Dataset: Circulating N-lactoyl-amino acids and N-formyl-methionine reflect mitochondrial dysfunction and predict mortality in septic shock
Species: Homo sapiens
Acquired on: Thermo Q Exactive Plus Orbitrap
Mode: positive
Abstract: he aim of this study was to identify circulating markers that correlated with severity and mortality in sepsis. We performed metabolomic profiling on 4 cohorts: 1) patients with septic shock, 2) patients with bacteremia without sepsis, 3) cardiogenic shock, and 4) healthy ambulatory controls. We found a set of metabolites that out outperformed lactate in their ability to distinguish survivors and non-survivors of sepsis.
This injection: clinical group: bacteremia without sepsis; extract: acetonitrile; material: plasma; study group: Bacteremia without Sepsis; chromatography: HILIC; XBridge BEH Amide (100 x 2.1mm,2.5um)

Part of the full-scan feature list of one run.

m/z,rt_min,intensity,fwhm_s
198.088,5.12,8.8e5,6
319.107,5.12,5.3e5,6
626.353,5.12,4.7e5,6
145.108,5.12,4.6e5,8
246.091,5.12,4.2e5,8
243.095,5.12,3.7e5,5
240.095,5.12,3.3e5,5
126.055,5.12,2.0e5,8
114.055,5.12,1.7e5,30
290.136,5.12,1.5e5,5
504.207,5.12,1.4e5,5
203.019,5.12,9.5e4,12
241.129,5.12,9.5e4,7
215.983,5.12,9.4e4,9
133.105,5.12,9.4e4,9
203.035,5.12,8.5e4,9
204.087,5.14,6.9e5,6
80.948,5.14,4.5e5,12
133.061,5.14,4.2e5,5
272.076,5.14,4.2e5,5
150.077,5.14,4.2e5,6
115.050,5.14,4.1e5,5
454.601,5.14,3.8e5,6
155.043,5.14,3.1e5,7
174.957,5.14,2.6e5,10
275.081,5.14,2.6e5,10
90.055,5.14,2.4e5,6
221.113,5.14,2.4e5,6
331.128,5.14,2.3e5,7
186.076,5.14,2.2e5,5
117.078,5.14,1.9e5,9
197.053,5.14,1.5e5,16
270.131,5.14,1.4e5,5
481.218,5.14,1.2e5,9
160.060,5.14,1.2e5,13
187.079,5.14,1.1e5,12
163.035,5.14,1.1e5,8
303.070,5.14,7.8e4,7
141.983,5.14,6.7e4,7
217.980,5.14,6.4e4,6
168.066,5.14,6.0e4,5
758.569,5.14,5.4e4,13
150.058,5.16,8.6e5,10
203.063,5.16,7.5e5,13
163.060,5.16,5.6e5,8
123.055,5.16,3.3e5,5
144.066,5.16,3.0e5,12
203.114,5.16,2.6e5,9
271.075,5.16,2.2e5,10
224.113,5.16,2.2e5,17
271.578,5.16,2.2e5,5
169.080,5.16,2.0e5,9
238.074,5.16,1.9e5,5
177.033,5.16,1.8e5,5
340.113,5.16,1.6e5,5
392.166,5.16,1.5e5,8
112.018,5.16,1.4e5,6
160.025,5.16,1.4e5,9
438.588,5.16,1.3e5,9
99.044,5.16,1.3e5,10
203.071,5.16,1.2e5,9
175.071,5.16,1.1e5,5
201.044,5.16,1.1e5,21
232.554,5.16,8.2e4,6
229.544,5.16,7.3e4,8
205.137,5.16,5.6e4,5
145.050,5.18,9.2e5,9
436.035,5.18,8.9e5,5
517.063,5.18,8.6e5,5
89.042,5.18,7.4e5,9
162.076,5.18,7.4e5,19
151.070,5.18,6.7e5,8
469.973,5.18,6.5e5,5
317.056,5.18,6.0e5,14
97.028,5.18,5.7e5,8
147.076,5.18,4.8e5,16
127.039,5.18,4.8e5,9
168.096,5.18,4.6e5,10
269.074,5.18,4.5e5,6
102.045,5.18,3.4e5,9
130.050,5.18,3.3e5,18
403.142,5.18,3.1e5,15
120.081,5.18,3.0e5,12
111.020,5.18,2.9e5,9
471.968,5.18,2.8e5,5
371.125,5.18,2.8e5,5
133.059,5.18,2.7e5,5
396.126,5.18,2.7e5,15
184.133,5.18,2.5e5,6
144.982,5.18,2.4e5,24
239.106,5.18,2.3e5,10
365.105,5.18,2.3e5,6
334.093,5.18,2.1e5,6
133.032,5.18,2.0e5,10
185.103,5.18,1.8e5,6
109.029,5.18,1.8e5,8
337.142,5.18,1.6e5,15
205.097,5.18,1.4e5,10
119.049,5.18,1.4e5,13
178.071,5.18,1.3e5,8
196.082,5.18,1.2e5,7
216.098,5.18,1.1e5,5
408.180,5.18,9.3e4,13
519.101,5.18,9.1e4,10
525.121,5.18,7.5e4,8
116.107,5.18,5.7e4,20
175.091,5.18,5.2e4,13
391.140,5.18,4.5e4,13
315.082,5.20,8.7e5,5
254.088,5.20,3.4e5,6
209.081,5.20,3.0e5,15
339.038,5.20,2.0e5,13
203.102,5.20,1.7e5,8
74.060,5.20,1.6e5,20
188.092,5.20,1.4e5,14
409.112,5.20,1.1e5,9
150.086,5.20,9.8e4,10
176.953,5.20,8.8e4,9
180.538,5.20,8.2e4,9
284.134,5.20,6.2e4,7
88.039,5.20,5.9e4,15
80.050,5.22,7.0e5,35
277.089,5.22,6.3e5,5
201.031,5.22,4.0e5,7
285.116,5.22,2.9e5,7
269.136,5.22,2.1e5,4
574.084,5.22,2.0e5,5
273.101,5.22,1.7e5,6
541.083,5.22,1.2e5,6
415.133,5.22,1.1e5,9
188.067,5.22,4.5e4,13
142.086,5.24,3.4e5,6
164.092,5.24,2.0e5,11
208.089,5.24,1.7e5,9
254.100,5.24,1.5e5,6
82.065,5.24,1.1e5,7
398.125,5.24,9.2e4,14
119.082,5.24,9.1e4,14
344.134,5.26,1.1e6,7
366.116,5.26,8.1e5,5
350.154,5.26,6.5e5,7
146.092,5.26,6.0e5,7
372.136,5.26,5.2e5,5
343.063,5.26,4.4e5,6
413.141,5.26,3.3e5,6
81.045,5.26,3.1e5,7
132.077,5.26,2.3e5,6
191.103,5.26,2.0e5,7
111.055,5.26,1.1e5,26
289.071,5.26,1.0e5,8
189.123,5.26,7.0e4,5
293.056,5.26,5.2e4,7
159.970,5.26,3.9e4,11
122.071,5.26,3.6e4,10
205.119,5.28,3.3e5,7
271.092,5.28,2.9e5,6
359.046,5.28,2.4e5,5
85.040,5.28,2.2e5,89
147.113,5.28,2.1e5,11
307.138,5.28,1.3e5,4
194.102,5.28,1.2e5,18
258.109,5.28,1.1e5,5
397.110,5.28,9.3e4,5
265.105,5.28,9.1e4,6
232.044,5.28,8.7e4,5
249.085,5.28,8.3e4,7
227.139,5.28,6.9e4,7
136.062,5.28,6.1e4,7
172.097,5.28,5.8e4,10
133.097,5.28,5.5e4,7
72.044,5.28,4.8e4,11
653.244,5.28,4.5e4,5
316.107,5.30,8.7e5,7
402.054,5.30,7.8e5,9
191.018,5.30,7.5e5,5
88.076,5.30,4.1e5,24
334.139,5.30,3.4e5,6
337.064,5.30,3.3e5,5
156.077,5.30,2.9e5,18
210.062,5.30,2.5e5,5
215.139,5.30,2.2e5,20
190.107,5.30,2.0e5,12
428.192,5.30,2.0e5,5
252.143,5.30,2.0e5,6
125.071,5.30,1.8e5,19
110.071,5.30,1.5e5,8
218.059,5.30,1.5e5,6
245.161,5.30,1.1e5,5
503.279,5.30,9.3e4,5
374.057,5.30,7.8e4,5
243.134,5.30,6.0e4,8
154.061,5.30,4.7e4,7
97.076,5.30,4.5e4,10
192.102,5.30,4.2e4,7
126.066,5.30,3.8e4,8
230.140,5.30,3.7e4,7
417.198,5.32,7.0e5,5
233.063,5.32,6.5e5,6
267.109,5.32,4.2e5,5
346.222,5.32,3.5e5,5
388.074,5.32,3.5e5,6
120.066,5.32,3.4e5,15
307.026,5.32,3.1e5,9
267.120,5.32,2.6e5,6
432.064,5.32,2.1e5,6
313.046,5.32,2.0e5,9
170.092,5.32,1.6e5,15
146.081,5.32,1.5e5,28
349.073,5.32,1.3e5,7
224.095,5.32,1.2e5,21
332.102,5.32,1.0e5,10
306.030,5.32,7.8e4,9
355.093,5.32,6.8e4,6
371.068,5.32,6.2e4,5
226.155,5.32,5.8e4,5
314.147,5.32,5.5e4,19
312.050,5.32,5.3e4,6
261.102,5.32,5.3e4,8
73.076,5.32,4.6e4,10
101.035,5.32,4.5e4,8
130.159,5.32,4.4e4,10
142.061,5.32,4.1e4,5
119.073,5.34,1.1e6,6
492.174,5.34,1.1e6,6
117.066,5.34,9.6e5,6
212.999,5.34,8.9e5,8
194.118,5.34,5.5e5,31
381.028,5.34,4.3e5,6
202.069,5.34,4.0e5,10
277.090,5.34,3.7e5,5
230.186,5.34,3.0e5,8
396.039,5.34,2.8e5,4
75.055,5.34,2.5e5,13
442.207,5.34,1.6e5,5
277.097,5.34,1.5e5,5
173.056,5.34,1.4e5,5
549.056,5.34,1.4e5,6
344.207,5.34,1.3e5,7
175.119,5.34,1.2e5,32
254.026,5.34,9.0e4,6
175.144,5.34,6.0e4,6
113.071,5.34,5.6e4,15
88.022,5.34,4.6e4,8
261.077,5.34,4.1e4,7
190.119,5.34,3.8e4,5
200.005,5.34,3.7e4,7
187.144,5.34,3.5e4,8
143.082,5.36,7.7e5,7
159.077,5.36,5.4e5,5
93.065,5.36,4.5e5,6
131.082,5.36,3.9e5,5
228.974,5.36,2.0e5,5
104.992,5.36,1.0e5,11
87.046,5.36,6.1e4,18
76.076,5.36,5.5e4,7
245.107,5.38,9.7e5,4
166.086,5.38,9.6e5,5
160.108,5.38,6.8e5,6
160.097,5.38,5.3e5,5
86.060,5.38,3.4e5,6
375.098,5.38,2.3e5,10
218.043,5.38,1.8e5,7
446.136,5.38,1.1e5,6
402.098,5.38,7.4e4,8
216.123,5.38,5.3e4,7
283.063,5.40,4.9e5,5
78.956,5.40,2.4e5,6
244.948,5.40,2.4e5,8
176.128,5.40,2.2e5,5
120.966,5.42,4.4e5,11
414.744,5.42,2.7e5,4
204.042,5.42,2.1e5,4
184.074,5.44,7.6e5,3
256.982,5.44,7.5e5,7
179.982,5.44,4.4e5,5
166.951,5.44,3.8e5,9
267.111,5.44,3.0e5,14
136.929,5.44,2.6e5,12
182.058,5.44,2.4e5,5
232.074,5.44,1.9e5,6
242.079,5.44,1.8e5,7
454.832,5.44,1.7e5,12
158.040,5.44,1.4e5,13
314.845,5.44,1.2e5,6
191.982,5.44,1.1e5,7
258.980,5.44,9.4e4,5
122.925,5.46,9.6e5,13
318.879,5.46,9.1e5,9
414.897,5.46,9.0e5,8
630.782,5.46,6.7e5,13
630.803,5.46,5.7e5,13
668.737,5.46,5.6e5,6
220.902,5.46,5.3e5,12
428.796,5.46,5.1e5,14
112.896,5.46,4.9e5,15
178.880,5.46,4.9e5,16
214.084,5.46,4.8e5,6
263.003,5.46,4.7e5,7
532.806,5.46,4.6e5,14
274.910,5.46,4.6e5,9
570.762,5.46,4.4e5,13
376.806,5.46,4.2e5,14
432.851,5.46,3.8e5,13
608.718,5.46,3.7e5,6
416.895,5.46,3.4e5,7
766.714,5.46,3.3e5,13
474.784,5.46,3.2e5,14
632.760,5.46,3.1e5,6
768.693,5.46,3.1e5,5
356.855,5.46,3.0e5,9
866.688,5.46,3.0e5,3
632.783,5.46,2.9e5,8
736.714,5.46,2.8e5,5
98.926,5.46,2.5e5,17
670.715,5.46,2.5e5,6
514.872,5.46,2.4e5,6
169.961,5.46,2.3e5,7
572.761,5.46,2.2e5,6
390.858,5.46,2.2e5,12
526.772,5.46,2.2e5,8
510.741,5.46,2.0e5,5
728.757,5.46,1.9e5,3
514.832,5.46,1.9e5,7
534.805,5.46,1.8e5,13
86.909,5.46,1.7e5,10
589.748,5.46,1.6e5,9
534.786,5.46,1.6e5,14
124.923,5.46,1.5e5,14
434.849,5.46,1.5e5,10
770.693,5.46,1.4e5,7
634.761,5.46,1.4e5,13
308.850,5.46,1.3e5,10
722.725,5.46,1.2e5,10
552.809,5.46,1.2e5,5
338.851,5.46,1.1e5,14
351.099,5.46,1.0e5,13
123.920,5.46,1.0e5,12
278.848,5.46,9.9e4,13
532.845,5.48,1.0e6,7
472.786,5.48,9.8e5,14
862.714,5.48,9.4e5,6
434.867,5.48,8.7e5,10
822.779,5.48,8.5e5,6
630.824,5.48,7.4e5,7
276.850,5.48,7.2e5,14
584.815,5.48,7.0e5,10
194.905,5.48,7.0e5,13
824.778,5.48,5.0e5,6
512.874,5.48,4.9e5,7
388.860,5.48,4.9e5,13
376.825,5.48,4.5e5,10
230.079,5.48,4.1e5,6
586.813,5.48,4.0e5,6
336.853,5.48,3.8e5,14
294.880,5.48,3.7e5,13
804.672,5.48,3.6e5,5
687.726,5.48,3.5e5,7
706.695,5.48,3.5e5,6
716.748,5.48,3.5e5,5
610.851,5.48,3.1e5,6
474.803,5.48,3.1e5,9
728.801,5.48,2.8e5,6
320.877,5.48,2.6e5,8
922.753,5.48,2.6e5,7
610.718,5.48,2.5e5,9
768.718,5.48,2.5e5,10
638.738,5.48,2.3e5,7
624.750,5.48,2.1e5,12
617.771,5.48,2.1e5,7
670.758,5.48,2.0e5,7
588.751,5.48,1.9e5,8
715.747,5.48,1.9e5,7
83.222,5.48,1.7e5,9
236.903,5.48,1.6e5,12
572.780,5.48,1.6e5,10
222.900,5.48,1.5e5,12
737.708,5.48,1.5e5,9
416.855,5.48,1.3e5,9
276.868,5.48,1.3e5,3
315.879,5.48,1.1e5,12
836.679,5.48,1.0e5,7
612.850,5.48,9.3e4,8
137.819,5.48,9.0e4,13
136.071,5.48,8.8e4,13
588.810,5.48,8.7e4,8
77.927,5.50,5.9e5,12
960.692,5.50,4.6e5,6
534.824,5.50,1.1e5,5
557.875,5.51,1.0e6,6
756.838,5.51,6.8e5,6
176.867,5.51,5.9e5,13
207.978,5.51,5.8e5,6
657.852,5.51,4.7e5,5
136.994,5.51,4.6e5,13
796.774,5.51,4.4e5,5
121.923,5.51,3.9e5,13
461.896,5.51,3.6e5,5
758.841,5.51,3.2e5,5
504.841,5.51,3.0e5,5
332.911,5.51,2.9e5,12
